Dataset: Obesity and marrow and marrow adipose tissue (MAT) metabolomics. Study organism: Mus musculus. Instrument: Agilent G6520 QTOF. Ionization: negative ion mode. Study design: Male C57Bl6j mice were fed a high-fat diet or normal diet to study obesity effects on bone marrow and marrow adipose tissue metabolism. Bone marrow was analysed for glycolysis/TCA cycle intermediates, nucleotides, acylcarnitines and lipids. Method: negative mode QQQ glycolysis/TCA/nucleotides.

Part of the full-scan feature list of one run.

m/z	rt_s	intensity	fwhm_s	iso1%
596.666	830	2.5e3	76	-
514.722	830	1.9e3	53	-
856.516	831	1.9e3	54	-
378.811	831	1.8e3	41	-
670.607	831	1.8e3	83	-
598.663	831	1.8e3	72	-
842.543	831	1.7e3	71	-
550.657	831	1.6e3	18	-
199.970	832	1.6e3	11	-
313.240	833	2.1e3	9	-
320.853	834	1.8e3	10	-
636.657	834	1.7e3	41	-
270.846	835	2.1e3	15	-
514.730	835	1.9e3	12	-
484.681	835	1.6e3	63	-
334.818	836	4.8e3	68	-
252.894	836	2.0e3	29	-
570.650	836	1.7e3	5	-
328.827	836	1.6e3	21	-
336.816	837	3.5e3	7	-
614.640	837	1.8e3	34	-
556.690	837	1.8e3	31	-
398.794	838	3.5e3	63	-
538.705	838	3.1e3	102	-
394.786	838	2.0e3	25	-
498.740	838	1.6e3	12	-
448.707	839	1.6e3	9	-
175.044	840	6.5e3	205	-
132.945	840	4.3e3	65	-
540.700	840	1.9e3	33	-
159.115	840	1.6e3	27	-
252.894	841	2.2e3	71	-
496.730	841	1.7e3	8	-
448.779	841	1.6e3	9	-
192.959	842	1.6e3	89	-
342.829	843	5.7e3	88	-
392.792	843	2.6e3	15	-
548.661	843	2.5e3	99	-
890.486	843	1.7e3	13	-
450.741	843	1.6e3	19	-
376.812	844	2.3e3	29	-
212.876	845	2.4e3	83	-
464.767	845	2.4e3	76	-
508.676	845	2.3e3	33	-
610.641	845	2.3e3	64	-
872.494	845	1.8e3	55	-
572.669	845	1.7e3	50	-
358.804	846	6.6e3	35	-
374.776	846	3.4e3	33	-
270.846	846	2.3e3	17	-
344.815	846	1.8e3	26	-
514.722	846	1.7e3	7	-
888.472	846	1.7e3	5	-
414.767	847	3.6e3	36	-
434.741	847	2.7e3	24	-
492.698	847	2.6e3	34	-
424.721	847	2.1e3	35	-
536.705	847	2.1e3	50	-
520.731	847	1.8e3	59	-
585.345	847	1.7e3	157	-
228.849	848	2.4e3	87	-
482.735	848	1.8e3	19	-
750.556	848	1.8e3	37	-
578.697	848	1.7e3	26	-
384.730	848	1.6e3	23	-
138.942	849	6.3e3	115	-
490.699	849	4.1e3	35	-
472.730	849	3.3e3	96	-
366.762	849	2.7e3	67	-
72.970	849	1.9e3	43	-
112.897	849	1.9e3	80	-
630.619	849	1.9e3	30	-
874.493	849	1.8e3	31	-
154.918	850	5.5e3	37	-
292.829	850	5.2e3	34	-
432.740	850	4.7e3	32	-
60.994	850	2.4e3	34	-
530.697	850	2.3e3	34	-
428.715	850	2.2e3	115	-
374.828	850	2.1e3	21	-
304.778	850	2.1e3	63	-
232.840	850	1.9e3	139	-
442.691	850	1.7e3	50	-
434.225	850	1.6e3	13	-
310.797	851	5.7e3	38	-
416.764	851	5.4e3	63	-
238.862	851	4.3e3	32	-
230.844	851	3.2e3	108	-
480.744	851	3.1e3	35	-
488.702	851	2.9e3	68	-
612.639	851	2.8e3	30	-
594.669	851	2.5e3	59	-
556.679	851	2.2e3	29	-
546.664	851	1.9e3	34	-
564.632	851	1.9e3	62	-
352.784	852	5.1e3	84	-
296.821	852	5.0e3	62	-
554.679	852	3.2e3	36	-
408.752	852	2.7e3	75	-
628.617	852	2.4e3	32	-
